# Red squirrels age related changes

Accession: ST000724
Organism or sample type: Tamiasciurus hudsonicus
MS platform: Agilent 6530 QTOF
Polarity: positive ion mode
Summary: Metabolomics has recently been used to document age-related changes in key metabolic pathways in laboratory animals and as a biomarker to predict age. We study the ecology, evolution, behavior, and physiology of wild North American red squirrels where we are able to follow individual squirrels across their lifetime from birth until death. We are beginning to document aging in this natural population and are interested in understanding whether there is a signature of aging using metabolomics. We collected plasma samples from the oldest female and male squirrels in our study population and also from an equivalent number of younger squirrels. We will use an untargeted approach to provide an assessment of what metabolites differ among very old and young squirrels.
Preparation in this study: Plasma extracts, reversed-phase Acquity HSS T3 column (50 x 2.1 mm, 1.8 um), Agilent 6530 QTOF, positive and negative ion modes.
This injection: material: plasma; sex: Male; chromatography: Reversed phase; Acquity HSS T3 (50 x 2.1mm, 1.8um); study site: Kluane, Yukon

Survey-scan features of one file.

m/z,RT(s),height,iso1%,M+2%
274.084,328,4.4e3,-,-
273.078,328,3.9e3,-,-
182.999,329,3.2e3,-,-
138.063,329,1.6e4,-,-
120.054,330,1.5e4,-,-
197.089,332,4.7e3,16,-
182.991,335,4.3e3,-,-
126.985,335,3.4e3,-,-
155.073,339,5.9e3,-,-
115.080,339,4.4e3,-,-
110.015,339,3.2e3,-,-
61.012,340,3.2e3,-,-
281.116,340,6.5e3,15,-
287.165,341,3.2e3,29,-
232.035,346,5.1e3,-,-
323.078,346,4.2e3,-,-
409.140,346,1.5e4,22,-
116.520,346,1.0e4,-,-
137.034,346,8.6e3,-,-
176.074,346,3.8e3,19,-
91.057,347,3.1e3,13,-
274.070,350,5.0e3,-,-
252.089,351,8.4e3,-,-
360.203,351,4.0e3,24,-
183.066,352,6.1e3,-,-
183.064,353,5.7e3,-,-
169.085,353,8.2e3,-,-
174.056,354,3.2e3,-,-
260.163,355,4.8e3,-,-
190.108,356,3.4e3,-,-
337.214,358,3.8e3,19,-
213.077,359,8.2e3,-,-
195.092,360,4.8e3,22,-
158.004,361,4.0e3,-,-
257.102,364,5.3e3,-,-
172.097,366,3.2e3,-,-
305.158,367,2.0e4,13,-
283.176,367,7.9e3,15,-
300.203,367,3.9e3,-,-
225.078,367,3.5e3,-,-
